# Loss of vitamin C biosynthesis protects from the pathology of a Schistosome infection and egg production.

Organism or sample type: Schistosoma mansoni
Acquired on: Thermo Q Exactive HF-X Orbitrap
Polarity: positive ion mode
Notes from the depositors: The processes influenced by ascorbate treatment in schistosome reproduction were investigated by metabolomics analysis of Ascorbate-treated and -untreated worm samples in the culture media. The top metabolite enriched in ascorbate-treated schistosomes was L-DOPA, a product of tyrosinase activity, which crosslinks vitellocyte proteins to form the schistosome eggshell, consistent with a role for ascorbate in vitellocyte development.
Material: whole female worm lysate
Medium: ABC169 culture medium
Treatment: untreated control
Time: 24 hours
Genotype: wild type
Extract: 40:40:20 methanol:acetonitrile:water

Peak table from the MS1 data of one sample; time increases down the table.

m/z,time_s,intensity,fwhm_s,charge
117.749,118,3.1e5,19,-
77.810,118,1.7e5,16,-
189.123,119,6.0e5,22,-
118.076,119,4.8e5,15,-
718.573,119,3.1e5,28,-
401.158,119,2.0e5,9,-
246.133,119,1.6e5,10,-
165.078,120,3.2e5,18,-
166.047,120,2.9e5,12,-
98.060,120,2.7e5,18,-
763.593,120,2.6e5,10,-
775.601,120,2.1e5,45,-
764.520,120,2.0e5,11,-
209.153,120,1.7e5,7,-
122.081,121,9.6e5,27,-
128.109,121,6.5e5,17,-
128.080,121,3.6e5,18,-
523.358,121,2.6e5,14,-
89.079,121,2.5e5,12,-
675.542,121,2.4e5,9,-
214.090,123,7.2e5,16,-
225.395,123,6.0e5,9,-
168.065,123,4.5e5,11,-
217.104,123,3.7e5,19,-
120.093,123,3.1e5,8,-
124.086,123,2.4e5,9,-
520.332,123,1.9e5,7,-
132.101,124,2.0e6,28,-
127.123,124,1.9e6,6,-
120.090,124,8.7e5,29,-
860.614,124,8.2e5,22,-
233.149,124,5.8e5,10,-
103.955,124,3.4e5,22,-
720.551,124,3.3e5,33,-
766.573,124,2.6e5,22,-
84.064,124,2.5e5,8,-
124.052,124,2.4e5,25,-
240.152,124,2.1e5,8,-
781.620,124,2.0e5,11,-
283.282,124,1.8e5,7,-
113.070,124,1.6e5,12,-
126.055,124,1.5e5,10,-
81.045,124,1.5e5,8,-
100.349,124,1.4e5,11,-
178.122,125,1.6e6,17,-
864.645,125,5.6e5,18,1
174.148,125,4.1e5,25,-
416.227,125,3.9e5,14,-
160.133,125,3.6e5,23,-
766.536,125,2.5e5,15,-
212.149,125,2.4e5,19,-
186.148,125,2.1e5,10,-
76.039,125,1.9e5,16,-
184.169,126,1.2e6,27,-
768.588,126,4.1e5,23,-
150.054,126,3.4e5,26,-
792.587,126,2.1e5,18,-
128.103,127,3.7e5,14,-
166.081,127,2.8e5,9,-
118.109,128,1.8e6,5,-
118.091,128,1.3e6,9,-
118.093,128,1.0e6,9,-
118.082,128,9.2e5,8,-
118.076,128,5.7e5,25,-
121.101,128,1.7e5,12,-
248.058,128,1.6e5,11,-
172.133,129,1.1e6,43,1
746.567,129,7.2e5,34,-
166.090,129,3.3e5,7,-
147.983,129,2.2e5,23,-
725.529,129,2.1e5,37,-
84.507,129,1.3e5,18,-
173.078,131,2.6e5,25,-
482.323,131,1.7e5,14,-
156.102,131,1.6e5,12,-
107.085,131,1.4e5,9,-
84.064,132,2.3e5,10,-
118.078,133,9.3e5,9,-
151.096,133,7.9e5,25,-
267.122,133,2.3e5,22,-
108.057,133,2.1e5,26,-
77.866,133,1.8e5,11,-
520.332,133,1.6e5,14,-
824.614,133,1.6e5,9,-
119.125,133,1.5e5,7,-
111.055,134,3.0e5,16,-
445.119,134,2.6e5,11,-
116.107,135,4.8e5,5,-
795.571,135,2.4e5,15,-
213.159,135,1.2e5,12,-
168.122,136,4.2e5,18,-
792.552,136,3.2e5,29,1
831.571,136,2.1e5,8,-
98.096,136,2.0e5,20,-
427.279,136,1.8e5,18,-
771.608,136,1.8e5,24,-
415.210,136,1.7e5,15,-
226.216,136,1.4e5,10,-
388.195,137,2.1e5,23,-
207.123,137,1.2e5,7,-
